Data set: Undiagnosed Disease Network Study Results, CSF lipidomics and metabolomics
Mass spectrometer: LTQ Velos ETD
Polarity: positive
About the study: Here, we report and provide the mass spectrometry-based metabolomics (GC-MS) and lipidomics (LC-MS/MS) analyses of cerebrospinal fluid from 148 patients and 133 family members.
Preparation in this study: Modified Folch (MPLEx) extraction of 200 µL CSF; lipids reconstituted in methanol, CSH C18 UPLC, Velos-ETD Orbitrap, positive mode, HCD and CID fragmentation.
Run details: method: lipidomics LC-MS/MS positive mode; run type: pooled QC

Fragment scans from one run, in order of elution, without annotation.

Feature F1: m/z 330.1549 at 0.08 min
Product m/z        relative abundance
145.1135           47
169.1527           62
179.1560           46
186.1599           310
187.2368           39
197.0882           78
207.2111           173
238.2462           60
239.9348           64
253.1569           247
255.2528           52
256.2317           108
258.1792           70
267.2103           58
268.1421           56
269.2190           35
270.1236           146
270.9044           63
272.1605           43
272.9346           41
284.1752           45
288.8046           38
294.0846           59
295.1492           87
301.8289           49
311.3112           37
312.1899           300
313.2204           999

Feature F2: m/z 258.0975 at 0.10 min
Product m/z        relative abundance
170.2165           51
183.1540           28
198.0122           44
201.0899           22
213.2354           85
213.9530           27
217.0179           30
222.0632           23
223.1899           125
230.0880           28
239.2437           39
240.2355           178
241.1001           999
241.7352           34

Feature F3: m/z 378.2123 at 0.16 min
Product m/z        relative abundance
97.1250            162
98.9705            284
101.0952           175
113.0177           285
115.1188           337
123.1232           164
136.9761           113
141.1643           307
155.0643           125
157.1644           267
181.0568           91
183.1781           142
243.1926           97
248.2018           120
249.2447           148
273.2800           123
278.1439           102
293.2563           119
313.1855           112
315.2727           133
318.1421           222
325.1297           90
334.1855           147
336.1329           102
343.2024           286
358.1227           109
360.1533           999
361.1250           873

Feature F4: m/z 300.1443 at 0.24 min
Product m/z        relative abundance
119.0412           24
125.1538           24
167.1173           22
178.1781           44
183.2061           27
184.0504           24
187.1130           21
195.1873           29
205.1108           24
207.1729           23
213.1231           32
214.8282           30
226.2011           53
236.9849           24
240.0336           59
241.1698           69
242.1829           49
254.2826           99
255.2205           25
264.2290           47
265.2149           52
272.0394           34
282.1802           394
283.1677           999

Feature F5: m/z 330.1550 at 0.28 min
Product m/z        relative abundance
123.0809           25
145.1855           60
181.0997           26
183.0155           27
186.0523           331
187.2156           47
195.2032           24
198.1916           26
217.2059           22
227.2497           48
232.0891           27
235.1956           44
245.2054           49
253.2093           184
254.0776           34
255.2594           42
256.0802           63
258.1318           83
268.2464           52
270.1082           40
271.0869           35
272.0465           73
286.0653           29
293.8582           30
295.1647           128
311.2838           22
312.2184           346
313.1603           999

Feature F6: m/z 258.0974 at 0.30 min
Product m/z        relative abundance
123.0496           20
126.0820           32
184.2163           37
198.1675           41
213.1527           80
214.9489           22
223.1185           43
239.1884           42
240.1082           226
241.1159           999

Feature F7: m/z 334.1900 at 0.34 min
Product m/z        relative abundance
99.0865            186
101.0627           421
109.0370           222
111.0662           144
113.1138           271
115.0729           280
123.1057           140
124.9859           83
131.0998           124
139.0442           79
141.0982           124
149.0641           204
155.1255           86
157.1633           107
165.1172           65
167.0824           253
169.0708           244
171.1399           281
187.0355           67
229.1282           77
257.1581           123
273.2776           56
274.2642           127
275.0008           66
277.2060           55
299.0881           195
316.1780           267
317.1556           999

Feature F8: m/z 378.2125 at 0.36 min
Product m/z        relative abundance
95.1241            69
99.0427            245
113.0523           288
115.1268           141
123.1213           150
125.0878           90
157.1164           185
171.1464           95
175.1112           70
191.1038           105
197.1407           91
248.2080           142
252.2667           89
286.2479           97
293.1413           74
304.1126           71
316.0656           121
318.0791           207
319.0038           222
319.9595           200
325.3318           96
332.2907           146
333.3355           93
334.3183           86
342.2640           226
343.1723           302
360.1776           999
361.1396           789

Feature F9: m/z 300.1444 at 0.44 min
Product m/z        relative abundance
95.0964            65
106.1219           32
109.0764           24
110.1117           30
121.0711           27
128.9814           45
155.1059           26
196.1147           71
213.0433           36
215.0739           34
225.0033           43
226.1155           36
235.1012           30
237.1708           40
240.1849           127
241.0835           112
256.2503           47
257.0447           24
257.9994           44
259.1343           42
264.1687           73
281.1250           28
282.1642           544
283.1851           999

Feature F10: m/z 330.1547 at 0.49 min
Product m/z        relative abundance
169.0371           41
181.1608           17
186.0435           74
187.1756           16
196.8925           34
197.9635           17
207.1924           45
211.1867           24
251.8743           16
253.2459           94
255.2303           19
256.1833           14
258.2532           27
259.1040           14
267.1948           43
269.2691           22
271.2563           23
272.1998           25
283.3178           14
285.1630           15
288.1903           16
288.9009           21
294.1410           18
295.2251           84
311.1581           16
312.3077           97
313.1717           396
330.1570           999

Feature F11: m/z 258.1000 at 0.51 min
Product m/z        relative abundance
195.2160           23
197.9911           54
199.0628           34
199.9462           20
212.1692           38
213.0689           73
216.1549           92
216.9611           31
222.2171           24
223.1331           61
239.1368           34
240.1433           213
241.1140           999

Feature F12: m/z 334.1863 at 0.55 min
Product m/z        relative abundance
95.1339            64
97.0990            274
98.9999            130
100.9821           268
109.1291           212
111.1334           96
113.0623           339
115.1001           323
123.0237           168
131.0918           102
139.0084           62
141.0164           123
149.0065           136
157.0587           177
167.0869           199
169.0992           332
171.1389           388
181.0759           68
204.1571           65
267.2340           74
271.2638           122
274.1780           106
289.2703           54
290.1140           53
293.0856           79
299.1417           249
316.2432           428
317.1195           999

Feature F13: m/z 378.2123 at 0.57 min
Product m/z        relative abundance
97.0824            111
110.9724           317
115.0842           273
123.0735           375
125.1022           86
139.0238           103
141.1794           89
142.1540           94
151.0452           120
157.1316           186
168.9957           106
170.9996           100
229.2004           94
243.1487           118
292.9126           144
301.0439           115
315.2408           129
318.1395           304
319.1192           153
319.9779           155
332.2381           203
335.0096           93
336.0377           234
337.0066           176
342.3223           216
343.2061           256
360.2603           999
361.2586           821

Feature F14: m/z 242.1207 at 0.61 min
Product m/z        relative abundance
112.1017           113
113.0884           74
129.9639           73
136.1039           42
139.0844           40
150.1541           68
152.1649           49
154.1212           120
156.1432           167
157.0071           96
164.1255           59
165.1569           123
168.0928           60
169.2101           100
178.0414           100
180.1014           51
182.0922           729
182.9073           40
184.0274           25
199.9297           432
200.7620           57
206.2193           230
214.1018           93
215.2056           29
222.1475           58
224.1469           814
225.1456           999
242.1185           601

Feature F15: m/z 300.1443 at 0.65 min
Product m/z        relative abundance
156.1044           37
167.9643           29
193.1491           26
195.2239           35
212.2214           41
213.0936           31
215.0148           26
222.2239           21
225.9579           23
237.0462           28
237.9795           23
240.1782           73
243.2773           36
254.2184           39
258.1887           20
259.1660           25
264.1535           24
265.2280           37
272.9524           54
281.0450           35
282.2028           396
283.1542           999
283.7942           39

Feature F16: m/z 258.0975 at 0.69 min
Product m/z        relative abundance
181.1073           39
183.2183           39
184.1850           32
187.1476           35
194.0729           20
196.0626           24
198.0021           39
199.0510           55
199.9971           65
212.2406           69
213.0693           94
214.0610           55
216.0908           26
223.1349           263
240.1859           144
241.1152           999

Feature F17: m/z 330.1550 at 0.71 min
Product m/z        relative abundance
83.0940            42
123.0999           59
124.1665           34
136.9804           53
145.1384           42
169.1649           94
183.1561           71
185.9966           306
188.2354           32
198.0792           76
207.1464           148
249.2600           38
253.1129           146
258.2615           63
259.1324           67
267.3136           131
269.1610           80
270.2692           128
272.1353           41
277.0899           32
285.1970           91
288.0312           36
295.2630           138
298.0905           50
302.1568           33
311.2613           56
312.1675           257
313.2245           999

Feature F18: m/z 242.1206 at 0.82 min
Product m/z        relative abundance
98.0458            37
123.9494           70
168.1609           64
170.2120           90
179.2243           106
180.9325           46
182.1099           479
184.0454           90
197.7719           273
200.1204           340
201.8787           24
206.1896           168
210.0228           46
214.0053           203
223.1778           122
224.2359           999
225.0761           827
227.1548           44

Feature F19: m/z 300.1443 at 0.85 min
Product m/z        relative abundance
85.0674            29
125.0806           40
132.0752           21
168.1495           51
169.1281           22
179.1665           35
196.1668           34
198.8958           61
200.2216           34
207.1908           21
215.2180           27
240.0272           26
241.2794           48
242.1546           54
244.2622           20
254.1113           181
255.2056           42
258.2856           59
264.2753           119
265.2971           116
282.3156           613
283.1071           999

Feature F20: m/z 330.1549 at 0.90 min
Product m/z        relative abundance
123.1292           44
169.1234           91
184.1442           28
185.1055           27
186.2330           172
187.1830           67
188.1613           43
207.0717           119
225.1977           49
245.0765           31
253.2491           122
255.1337           36
256.2004           49
259.1689           32
267.0804           92
268.1017           72
270.2236           168
270.9716           85
272.2110           60
281.2021           27
284.1843           58
285.1716           47
286.1191           27
288.2914           29
295.1773           128
298.3155           34
311.9963           352
313.1715           999

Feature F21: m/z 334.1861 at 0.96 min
Product m/z        relative abundance
97.0411            354
99.0554            173
101.1270           326
109.1375           141
111.0901           122
113.0191           317
115.1423           250
123.1543           150
125.0891           72
131.0886           88
137.1470           53
141.0210           144
149.1305           191
155.1465           148
157.1827           178
167.1900           230
169.0941           230
171.1035           393
199.1246           63
204.0287           84
257.0614           101
271.1595           112
274.2311           58
290.9271           49
292.1107           49
299.2254           236
316.2094           389
317.1613           999

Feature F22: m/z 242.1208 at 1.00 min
Product m/z        relative abundance
108.0933           35
110.0791           54
111.1100           40
121.1541           69
138.0292           47
144.8912           72
156.9282           92
164.1008           96
170.0560           54
181.1625           56
182.1915           439
182.9979           20
186.2305           28
192.1501           109
196.1628           149
197.9382           195
199.0304           30
200.1447           102
200.9698           78
206.1844           94
207.1026           45
210.2695           58
219.0435           65
224.1805           999
225.1601           509

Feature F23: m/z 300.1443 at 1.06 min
Product m/z        relative abundance
128.1119           23
198.0812           23
210.2441           25
212.1280           36
223.2003           66
237.1891           62
240.1642           87
241.1458           44
242.1312           22
242.7404           23
254.2481           70
255.1568           87
256.3170           24
258.1315           42
264.2890           68
273.2564           34
281.2263           31
282.1364           429
283.0991           999

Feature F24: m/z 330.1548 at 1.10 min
Product m/z        relative abundance
111.0148           25
115.1068           31
137.1142           45
167.1422           33
169.1194           113
180.0735           27
181.1437           31
186.1689           173
197.2135           28
206.0811           24
207.1208           90
238.2836           54
244.9900           33
253.1750           95
254.1914           26
256.2963           82
258.1811           88
267.2782           73
268.1566           43
270.1430           137
271.0306           100
272.1812           51
288.3379           27
288.9839           66
293.9638           39
295.1979           184
312.0467           319
313.2172           999

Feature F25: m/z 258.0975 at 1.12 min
Product m/z        relative abundance
112.1441           24
130.0717           26
163.1280           22
183.1057           30
186.2067           22
198.0496           27
199.0150           32
200.9048           24
213.1407           106
217.1058           50
223.0761           96
226.2356           21
230.1418           34
240.1088           203
241.1176           999
241.9515           24

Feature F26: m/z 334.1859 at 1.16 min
Product m/z        relative abundance
97.1087            322
99.0399            126
101.1289           287
109.0583           152
111.1189           127
113.1187           285
115.0514           294
123.1329           131
125.0213           86
127.1060           62
131.0210           75
139.0561           78
141.0612           116
149.0951           220
151.0667           73
157.1421           145
167.1056           225
169.0724           218
171.1246           266
257.1520           130
271.0831           72
273.0547           74
274.0912           84
274.8620           73
289.2640           60
299.1736           124
316.2901           335
317.1555           999

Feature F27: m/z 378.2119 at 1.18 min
Product m/z        relative abundance
93.1166            72
99.1143            257
111.1346           146
113.1265           159
115.1291           86
121.1194           82
123.1563           157
137.1757           93
141.1265           115
142.1748           75
157.1505           88
191.1934           74
244.0894           76
248.0849           106
294.7259           116
304.2426           120
315.0928           74
316.2031           109
317.9045           124
320.1424           256
322.2220           88
337.2201           140
342.0729           118
343.2495           181
347.7927           92
355.2730           75
360.1367           999
361.2104           686

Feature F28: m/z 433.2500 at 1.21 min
Product m/z        relative abundance
127.1679           82
141.0807           86
149.0938           77
208.9587           122
211.0428           122
217.1375           67
231.1797           89
275.1728           237
279.7931           61
285.2114           68
289.0399           192
313.1765           96
320.9231           480
323.0061           196
345.0364           94
361.1958           64
369.6776           110
373.1810           224
375.3135           148
386.7028           62
389.1812           148
391.1998           60
397.1055           142
398.0996           100
414.4127           75
415.2226           793
416.3178           999
425.0191           91

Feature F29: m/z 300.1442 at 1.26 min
Product m/z        relative abundance
110.0984           22
111.0716           23
167.1611           40
168.1355           24
178.0626           35
194.1630           24
200.0945           30
209.2326           25
215.0421           25
225.0884           54
240.0939           63
241.1939           66
242.0486           56
242.8953           40
254.0868           63
255.1755           43
256.2227           34
259.1561           27
260.3042           46
264.0850           65
265.1884           141
266.1828           23
270.2637           47
272.3415           44
282.1777           432
283.1371           999

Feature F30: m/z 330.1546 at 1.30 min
Product m/z        relative abundance
145.1090           36
169.2128           162
177.1615           30
186.0478           188
187.0555           41
187.8499           36
189.0779           37
192.9512           30
197.0253           30
203.1664           26
207.1806           161
225.2127           50
245.0214           37
253.1619           55
254.0001           52
258.1436           41
267.2619           38
270.0007           87
270.9144           86
272.1405           63
284.2030           47
285.1924           48
293.7806           30
295.2609           132
299.8396           42
312.1004           211
313.1375           999
314.1979           35

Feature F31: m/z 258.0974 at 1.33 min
Product m/z        relative abundance
162.1874           20
168.0413           24
194.0160           22
199.0704           60
200.0358           53
211.1661           41
212.2011           37
213.1571           70
216.9086           38
222.1880           31
223.1080           52
230.0386           49
240.1178           244
241.0933           999

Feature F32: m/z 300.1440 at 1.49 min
Product m/z        relative abundance
126.1343           9
183.1646           13
211.1486           15
223.2754           8
224.1311           8
226.0991           11
229.0772           8
237.2808           16
239.9862           24
241.0725           31
242.1847           8
253.2117           10
255.3089           25
258.1416           15
258.9947           14
264.1957           18
265.0255           14
281.2037           12
282.2329           117
283.1326           334
300.1456           999

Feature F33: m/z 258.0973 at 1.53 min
Product m/z        relative abundance
166.1283           21
168.1026           29
186.0486           38
187.2355           24
194.1954           24
196.2414           36
200.0956           55
205.1508           50
212.1782           37
213.1430           104
216.9917           124
223.2839           150
226.0765           54
230.1716           33
239.2681           35
240.0342           293
241.2190           999

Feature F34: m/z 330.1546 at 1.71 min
Product m/z        relative abundance
123.1139           15
124.9745           18
145.0736           37
153.1131           18
157.1707           16
169.1117           40
183.0786           25
186.0758           72
187.1403           14
207.1753           74
226.0933           36
230.7796           20
238.0652           37
244.9170           21
253.1884           80
256.1096           33
258.1637           34
259.1149           17
267.3030           45
269.9318           70
270.9967           39
272.1589           64
285.1870           31
288.8749           24
295.1630           98
312.1465           157
313.1082           516
330.1566           999

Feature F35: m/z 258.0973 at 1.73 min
Product m/z        relative abundance
81.0294            31
177.0160           31
186.0343           59
194.9765           28
198.1209           68
200.2022           45
201.0490           21
202.1893           21
213.1717           70
216.9562           21
223.2252           57
224.2053           27
240.2030           150
241.1484           999
243.0045           28

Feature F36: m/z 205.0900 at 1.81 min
Product m/z        relative abundance
90.0969            25
99.0986            153
107.1439           58
123.1534           241
131.0700           217
133.1637           180
144.1814           44
145.1799           303
147.0978           403
149.0940           515
159.0083           281
161.1572           263
164.0900           42
173.1447           62
175.1925           60
177.1533           474
187.2397           999

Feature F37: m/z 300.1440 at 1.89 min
Product m/z        relative abundance
95.1136            20
125.0237           25
160.1649           23
170.1016           22
179.0702           55
211.1721           37
212.1021           45
218.0933           33
223.2136           31
228.0211           28
237.0845           86
240.1774           43
240.9398           36
242.0673           42
242.9947           32
246.2978           22
254.1102           194
255.1574           39
258.0244           37
258.9840           30
265.2367           38
282.2072           279
283.1150           999

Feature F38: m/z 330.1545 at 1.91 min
Product m/z        relative abundance
124.9372           37
169.1157           181
186.0890           129
187.1574           51
197.1366           39
207.1683           181
211.0225           30
224.2588           30
237.1582           44
245.0526           36
250.9110           45
251.9177           46
253.1232           232
255.1760           41
256.1542           82
258.0501           70
267.1312           74
272.2286           62
281.0476           52
285.0295           88
286.0250           36
288.9660           41
293.9997           52
295.1439           155
302.3549           32
311.3867           82
312.3164           477
313.2433           999

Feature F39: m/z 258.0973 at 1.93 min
Product m/z        relative abundance
109.1157           21
130.8774           21
152.0555           32
155.0997           24
183.0818           47
198.2067           21
199.0157           42
200.0796           20
202.2020           20
213.2218           86
217.2205           28
221.1708           21
222.1201           25
223.1509           69
240.1519           265
241.1067           999
242.1250           27

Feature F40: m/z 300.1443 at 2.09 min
Product m/z        relative abundance
151.1069           24
168.1214           26
210.1603           26
215.1829           37
223.1128           22
225.2762           24
237.1384           32
240.2345           48
241.0488           37
242.1352           60
254.2603           94
255.2466           62
258.1052           23
258.9165           75
264.1729           48
282.1203           290
283.0946           999

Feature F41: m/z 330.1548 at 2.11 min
Product m/z        relative abundance
97.1097            26
109.0688           40
145.1803           64
153.0897           64
173.1176           51
186.0789           208
187.0471           120
207.1506           92
227.1032           44
237.2027           34
253.1759           193
254.0664           26
255.2213           55
256.1638           52
258.2536           53
267.2144           66
268.2047           67
269.1912           43
270.1314           76
272.1718           56
287.1692           44
294.0349           45
295.1166           150
298.0781           28
302.1846           28
312.0392           389
313.0418           999
321.2348           152

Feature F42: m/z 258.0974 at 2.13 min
Product m/z        relative abundance
167.1243           57
175.0424           25
178.1735           30
186.1382           24
197.9521           56
199.1585           39
200.0567           67
211.2028           32
212.2375           35
213.1581           124
216.9734           49
222.0651           20
223.1948           86
236.9375           29
240.1254           280
241.1971           999

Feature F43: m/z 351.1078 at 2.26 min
Product m/z        relative abundance
143.0953           260
163.0854           64
171.1338           539
172.2211           112
181.1401           76
188.0193           88
192.2317           197
210.2239           516
211.1366           186
218.2058           470
219.1742           93
227.1841           155
251.1488           68
253.2754           217
258.1797           56
261.2104           72
275.1476           60
277.3147           70
290.2269           70
293.0243           999
305.3091           214
309.1455           275
315.1705           287
318.1896           106
319.0227           226
331.2245           166
333.2981           532
342.8703           167

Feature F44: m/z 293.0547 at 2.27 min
Product m/z        relative abundance
197.0198           353
215.0292           999
242.9869           136
260.9877           892
275.0095           533

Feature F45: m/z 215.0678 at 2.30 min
Product m/z        relative abundance
71.0905            55
83.0777            173
97.0146            111
101.0418           255
119.0551           999
137.1259           27
165.0247           116
182.9789           27
185.0562           26
197.0583           37

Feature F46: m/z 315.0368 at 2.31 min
Product m/z        relative abundance
97.1053            21
132.1027           21
136.1372           97
137.0440           21
183.1146           24
187.1384           147
219.0682           66
227.2573           28
255.1109           98
257.1796           29
268.2804           21
269.2315           35
271.2698           21
271.9965           32
273.2467           27
279.1973           43
280.1855           31
283.0186           999
283.9854           60
287.1784           29
296.2603           135
297.1178           456
298.1839           286

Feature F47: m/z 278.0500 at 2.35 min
Product m/z        relative abundance
162.1805           23
199.0784           56
200.0957           135
214.1743           31
218.1895           25
219.2448           42
220.2213           35
245.0950           75
245.9962           267
260.3289           224
261.0369           999

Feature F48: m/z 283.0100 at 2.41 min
Product m/z        relative abundance
89.0858            621
133.0652           999
150.1469           62
151.1001           64
173.1589           76
177.1242           998
195.1115           191
209.1973           20
221.2119           99
223.1560           41
225.1841           33
237.1672           26
239.2014           171
251.1567           42
265.1628           279
266.1217           669

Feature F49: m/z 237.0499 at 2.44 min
Product m/z        relative abundance
104.1173           58
119.0116           245
137.8434           23
141.0565           41
179.1573           33
204.9815           999
219.2183           131
237.0479           388

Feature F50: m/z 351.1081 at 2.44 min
Product m/z        relative abundance
104.9917           594
109.8548           208
115.9617           209
136.0482           616
137.0520           278
146.9702           229
163.1164           373
171.1199           256
173.0916           694
174.0957           583
186.9278           201
186.9951           557
191.0894           380
192.0954           999
193.1008           342
210.1279           476
237.0505           474
238.0535           636
242.9846           398
291.1525           322
299.3252           210
341.1475           227

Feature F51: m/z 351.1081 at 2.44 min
Product m/z        relative abundance
136.1056           301
137.0882           125
141.1831           40
163.1907           39
173.2117           167
175.1527           43
177.1712           53
187.0317           53
191.1388           62
192.2161           97
210.1111           773
211.1668           435
219.1443           74
237.0989           804
238.0883           869
245.1096           57
251.1104           71
263.1509           39
268.9708           999
273.1362           69
277.1136           60
291.2557           325
293.1773           163
303.6795           176
304.7200           267
309.1815           55
332.3749           400
333.3239           406
